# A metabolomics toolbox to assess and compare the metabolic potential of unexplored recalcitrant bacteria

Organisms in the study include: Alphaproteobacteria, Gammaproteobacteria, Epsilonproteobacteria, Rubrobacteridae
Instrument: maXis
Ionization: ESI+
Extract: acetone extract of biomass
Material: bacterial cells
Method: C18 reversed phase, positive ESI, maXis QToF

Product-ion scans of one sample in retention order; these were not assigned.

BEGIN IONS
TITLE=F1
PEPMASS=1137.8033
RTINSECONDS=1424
855.5459 3
856.5484 2
857.5582 1
859.5762 4
860.5808 2
861.5822 1
927.5694 1
931.5967 1
1137.8031 100
END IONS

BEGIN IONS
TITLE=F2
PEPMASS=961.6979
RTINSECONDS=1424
961.6976 100
END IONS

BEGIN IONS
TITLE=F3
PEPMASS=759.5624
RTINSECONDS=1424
757.5264 1
757.5795 1
759.5613 100
END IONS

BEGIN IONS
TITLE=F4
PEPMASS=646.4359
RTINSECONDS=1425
580.3988 1
580.8997 1
612.4229 2
612.9255 1
613.4269 1
646.4362 100
END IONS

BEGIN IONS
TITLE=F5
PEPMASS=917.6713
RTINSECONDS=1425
917.6720 100
END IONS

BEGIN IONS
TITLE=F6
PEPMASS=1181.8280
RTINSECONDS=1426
621.3496 1
899.5734 4
900.5761 2
901.5819 1
903.6027 5
904.6070 3
905.6099 1
971.5912 1
975.6236 1
1049.7520 1
1073.7321 1
1181.8292 100
END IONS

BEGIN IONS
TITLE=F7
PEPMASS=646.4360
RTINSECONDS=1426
580.3974 1
580.8991 1
611.4103 1
612.4243 3
612.9226 2
613.4261 1
646.4359 100
END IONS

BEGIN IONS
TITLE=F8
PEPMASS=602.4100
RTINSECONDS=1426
309.2806 1
599.9147 1
600.4136 1
602.4093 100
END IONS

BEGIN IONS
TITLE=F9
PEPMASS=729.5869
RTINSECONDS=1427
686.4407 1
729.5871 100
END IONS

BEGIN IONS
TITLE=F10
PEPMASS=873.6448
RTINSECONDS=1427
872.6156 17
873.1171 18
873.6447 100
874.1199 4
END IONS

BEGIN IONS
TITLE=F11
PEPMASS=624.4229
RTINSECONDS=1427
309.2792 1
621.9291 1
622.4309 1
624.4225 100
END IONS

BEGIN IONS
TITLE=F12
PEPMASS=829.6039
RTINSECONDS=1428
463.2544 1
829.6057 100
END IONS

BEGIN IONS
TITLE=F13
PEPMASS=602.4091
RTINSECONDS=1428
309.2789 1
599.9139 1
602.4097 100
END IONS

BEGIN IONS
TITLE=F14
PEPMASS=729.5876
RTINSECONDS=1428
686.4413 4
687.4446 1
729.5872 100
END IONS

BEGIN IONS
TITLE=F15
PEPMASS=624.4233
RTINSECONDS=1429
309.2800 1
621.9293 1
622.4321 1
624.4230 100
END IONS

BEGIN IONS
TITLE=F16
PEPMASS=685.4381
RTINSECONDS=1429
682.9593 1
683.4799 1
685.4379 100
END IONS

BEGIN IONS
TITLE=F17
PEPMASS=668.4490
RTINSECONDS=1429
602.4091 1
602.9106 1
634.4367 3
634.9393 2
635.4404 1
668.4500 100
END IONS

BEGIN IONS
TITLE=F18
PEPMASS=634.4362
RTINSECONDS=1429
309.2809 1
597.8899 1
602.4097 1
602.9113 1
603.4124 1
632.4492 11
634.4358 100
END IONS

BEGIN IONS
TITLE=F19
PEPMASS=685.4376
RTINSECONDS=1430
682.9590 1
685.4376 100
END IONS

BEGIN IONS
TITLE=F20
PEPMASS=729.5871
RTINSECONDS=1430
685.4363 1
686.4409 8
687.4442 3
688.4468 1
695.4646 1
729.5870 100
END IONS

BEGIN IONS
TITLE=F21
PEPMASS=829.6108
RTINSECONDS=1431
463.2516 1
500.3716 1
535.2723 1
829.6113 100
END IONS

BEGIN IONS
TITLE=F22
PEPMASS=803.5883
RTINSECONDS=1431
138.1032 2
463.2542 1
803.5878 100
END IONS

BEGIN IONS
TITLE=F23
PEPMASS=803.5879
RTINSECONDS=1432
138.1034 1
463.2531 1
803.5872 100
END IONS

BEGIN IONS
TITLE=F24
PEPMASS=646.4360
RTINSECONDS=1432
643.9440 1
644.4444 1
646.4362 100
END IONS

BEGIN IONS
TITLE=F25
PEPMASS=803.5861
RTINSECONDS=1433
463.2518 1
803.5869 100
END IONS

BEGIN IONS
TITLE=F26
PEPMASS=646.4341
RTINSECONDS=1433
309.2800 1
643.9410 1
644.4438 1
646.4352 100
END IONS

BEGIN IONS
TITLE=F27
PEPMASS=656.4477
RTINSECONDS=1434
305.2491 1
309.2799 1
620.9138 1
624.4218 4
624.9229 3
625.4277 2
654.4603 7
654.9335 1
656.4476 100
END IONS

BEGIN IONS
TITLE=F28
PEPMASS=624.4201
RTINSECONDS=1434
624.4224 100
END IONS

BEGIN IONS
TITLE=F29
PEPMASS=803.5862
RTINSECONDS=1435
463.2512 1
668.4477 1
668.9477 1
803.5863 100
END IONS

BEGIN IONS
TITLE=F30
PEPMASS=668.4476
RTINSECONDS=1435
633.4258 1
665.9552 1
666.4570 1
668.4481 100
END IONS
